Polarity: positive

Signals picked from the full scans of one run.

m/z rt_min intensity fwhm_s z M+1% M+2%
612.546 15.87 2.3e1 5 - - -
601.539 15.87 1.9e1 3 - - -
673.643 15.87 1.8e1 4 - - -
497.497 15.87 1.7e1 4 - - -
156.991 15.87 1.5e1 3 - - -
530.462 15.87 1.4e1 3 - - -
512.516 15.88 4.2e1 6 - - -
677.680 15.88 2.5e1 9 - - -
518.468 15.88 2.0e1 8 - - -
515.352 15.88 1.7e1 3 - - -
712.683 15.88 1.6e1 6 - - -
129.986 15.88 1.6e1 9 - - -
588.546 15.89 5.3e1 41 - - -
521.495 15.89 1.7e1 4 - - -
101.009 15.89 1.5e1 11 - - -
585.502 15.89 9.3e0 4 - - -
638.652 15.90 4.4e1 3 - - -
574.542 15.90 4.1e1 5 - - -
706.722 15.90 2.6e1 9 - - -
716.701 15.90 2.4e1 5 - - -
715.208 15.90 1.8e1 5 - - -
141.957 15.90 1.6e1 3 - - -
652.665 15.91 5.0e1 9 - - -
526.532 15.91 4.4e1 17 - - -
688.670 15.91 3.4e1 7 - - -
647.630 15.91 3.1e1 6 - - -
663.670 15.91 3.0e1 5 - - -
498.505 15.91 2.8e1 6 - - -
500.512 15.91 2.0e1 4 - - -
570.480 15.91 1.5e1 4 - - -
661.649 15.91 3.3e1 10 - - -
684.645 15.91 3.0e1 9 - - -
730.717 15.91 2.5e1 4 - - -
115.969 15.91 1.9e1 3 - - -
136.023 15.91 1.5e1 3 - - -
624.640 15.93 5.4e1 2 - - -
522.506 15.93 4.7e1 7 - - -
577.543 15.93 4.2e1 3 - - -
553.551 15.93 3.7e1 21 - - -
619.599 15.93 3.6e1 8 - - -
563.533 15.93 3.5e1 17 - - -
615.576 15.93 2.5e1 4 - - -
617.574 15.93 2.4e1 5 - - -
714.681 15.93 2.1e1 5 - - -
170.095 15.93 1.4e1 9 - - -
559.395 15.93 1.4e1 8 - - -
596.609 15.94 5.1e1 8 - - -
672.643 15.94 3.6e1 5 - - -
631.592 15.94 3.3e1 10 - - -
655.595 15.94 1.9e1 10 - - -
658.625 15.95 3.8e1 27 - - -
520.487 15.95 3.5e1 15 - - -
182.965 15.95 2.7e1 10 - - -
442.322 15.95 2.5e1 5 - - -
717.700 15.95 1.5e1 3 - - -
585.517 15.95 1.4e1 6 - - -
637.654 15.96 3.8e1 9 - - -
496.476 15.96 3.0e1 6 - - -
640.674 15.96 2.8e1 6 - - -
698.652 15.96 2.6e1 7 - - -
720.730 15.96 2.0e1 10 - - -
719.697 15.96 1.7e1 5 - - -
533.487 15.96 1.6e1 7 - - -
733.725 15.96 1.3e1 5 - - -
928.253 15.96 1.2e1 3 - - -
513.522 15.96 1.1e1 3 - - -
666.684 15.97 3.7e1 11 - - -
692.705 15.97 3.6e1 6 - - -
686.656 15.97 3.1e1 23 - - -
665.678 15.97 2.8e1 4 - - -
226.951 15.97 2.7e1 8 - - -
718.714 15.97 2.5e1 6 - - -
572.516 15.97 2.3e1 6 - - -
471.322 15.97 2.1e1 4 - - -
140.965 15.97 2.1e1 9 - - -
603.410 15.97 1.1e1 3 - - -
355.276 15.97 1.0e1 4 - - -
595.598 15.97 4.2e1 34 - - -
672.632 15.97 3.6e1 4 - - -
583.606 15.97 2.8e1 11 - - -
675.657 15.97 2.7e1 12 - - -
338.347 15.97 2.7e1 6 - - -
561.520 15.97 2.4e1 8 - - -
714.692 15.97 2.2e1 10 - - -
527.530 15.97 1.8e1 2 - - -
504.465 15.97 1.2e1 6 - - -
638.661 15.98 5.3e1 9 - - -
642.605 15.98 3.7e1 7 - - -
556.577 15.98 3.0e1 5 - - -
498.494 15.98 2.7e1 9 - - -
541.535 15.98 2.5e1 6 - - -
485.350 15.98 2.3e1 5 - - -
511.500 15.98 2.1e1 7 - - -
427.301 15.98 2.0e1 3 - - -
301.143 15.98 2.0e1 5 - - -
100.012 15.98 1.9e1 13 - - -
383.272 15.98 1.7e1 7 - - -
522.499 15.99 5.1e1 5 - - -
591.558 15.99 3.6e1 8 - - -
482.468 15.99 2.7e1 6 - - -
158.962 15.99 2.0e1 6 - - -
657.610 15.99 1.7e1 6 - - -
758.743 15.99 1.5e1 8 - - -
406.324 15.99 1.4e1 6 - - -
464.407 15.99 1.1e1 3 - - -
539.529 16.00 3.0e1 4 - - -
716.715 16.00 2.4e1 6 - - -
629.568 16.00 2.2e1 11 - - -
165.989 16.00 1.9e1 3 - - -
115.967 16.00 1.5e1 5 - - -
532.479 16.01 2.4e1 4 - - -
541.546 16.01 2.3e1 6 - - -
129.990 16.01 2.3e1 10 - - -
542.555 16.01 2.3e1 5 - - -
587.531 16.01 2.1e1 4 - - -
726.673 16.01 1.5e1 4 - - -
584.502 16.01 1.5e1 5 - - -
353.264 16.01 1.3e1 3 - - -
250.182 16.01 1.0e1 5 - - -
664.668 16.02 5.1e1 26 - - -
512.517 16.02 4.3e1 4 - - -
614.562 16.02 4.0e1 5 - - -
605.586 16.02 3.9e1 9 - - -
642.594 16.02 3.1e1 4 - - -
653.675 16.02 2.7e1 8 - - -
525.520 16.02 2.4e1 9 - - -
639.671 16.02 2.0e1 6 - - -
667.711 16.02 1.7e1 3 - - -
362.928 16.02 1.1e1 5 - - -
184.985 16.02 5.5e1 4 - - -
186.983 16.02 2.4e1 7 - - -
293.285 16.02 1.6e1 3 - - -
744.712 16.02 1.5e1 5 - - -
186.150 16.02 1.4e1 10 - - -
597.507 16.02 1.3e1 6 - - -
600.552 16.03 3.7e1 13 - - -
575.535 16.03 3.2e1 11 - - -
684.641 16.03 3.0e1 12 - - -
528.547 16.03 2.5e1 4 - - -
338.341 16.03 2.4e1 7 - - -
597.619 16.03 2.2e1 4 - - -
732.729 16.03 2.1e1 4 - - -
657.601 16.03 2.0e1 5 - - -
100.012 16.03 1.9e1 13 - - -
521.484 16.03 1.8e1 6 - - -
703.689 16.03 1.7e1 9 - - -
656.608 16.04 3.2e1 10 - - -
496.484 16.04 3.0e1 8 - - -
101.012 16.04 1.5e1 4 - - -
554.432 16.04 1.1e1 4 - - -
536.514 16.05 5.3e1 6 - - -
688.667 16.05 3.8e1 9 - - -
512.525 16.05 3.6e1 5 1 50 -
245.882 16.05 1.4e1 10 - - -
505.438 16.05 1.1e1 3 - - -
690.677 16.06 4.0e1 12 - - -
670.632 16.06 3.7e1 11 - - -
589.541 16.06 3.6e1 4 - - -
647.623 16.06 3.5e1 12 - - -
546.495 16.06 3.1e1 8 - - -
659.623 16.06 2.4e1 14 - - -
621.434 16.06 2.1e1 6 - - -
927.242 16.06 2.0e1 16 - - -
687.662 16.06 1.9e1 11 - - -
572.506 16.06 1.7e1 3 - - -
727.683 16.06 1.6e1 4 - - -
551.531 16.07 4.1e1 18 - - -
510.500 16.07 3.9e1 11 - - -
591.566 16.07 3.8e1 3 - - -
229.144 16.07 2.7e1 5 - - -
508.476 16.07 2.4e1 5 - - -
525.509 16.07 2.3e1 5 - - -
102.130 16.07 1.7e1 8 - - -
442.314 16.07 1.5e1 4 - - -
674.658 16.08 5.1e1 37 - - -
690.687 16.08 3.9e1 24 - - -
645.608 16.08 3.0e1 16 - - -
265.962 16.08 3.0e1 12 - - -
182.961 16.08 2.7e1 4 - - -
397.287 16.08 2.6e1 3 - - -
182.190 16.08 2.5e1 7 - - -
732.712 16.08 2.5e1 6 - - -
223.992 16.08 2.5e1 11 - - -
601.525 16.08 1.9e1 3 - - -
484.494 16.08 1.9e1 4 - - -
715.203 16.08 1.5e1 4 - - -
522.498 16.08 3.9e1 12 1 49 -
649.648 16.08 3.6e1 15 - - -
273.170 16.08 2.7e1 15 - - -
506.466 16.08 2.4e1 12 - - -
612.547 16.08 2.3e1 5 - - -
301.145 16.08 1.8e1 6 - - -
726.712 16.08 1.5e1 4 - - -
504.448 16.08 1.2e1 6 - - -
619.602 16.09 4.1e1 14 - - -
577.536 16.09 4.1e1 3 - - -
589.553 16.09 3.4e1 15 - - -
633.617 16.09 3.0e1 3 - - -
535.496 16.09 2.7e1 4 - - -
484.482 16.09 2.3e1 9 - - -
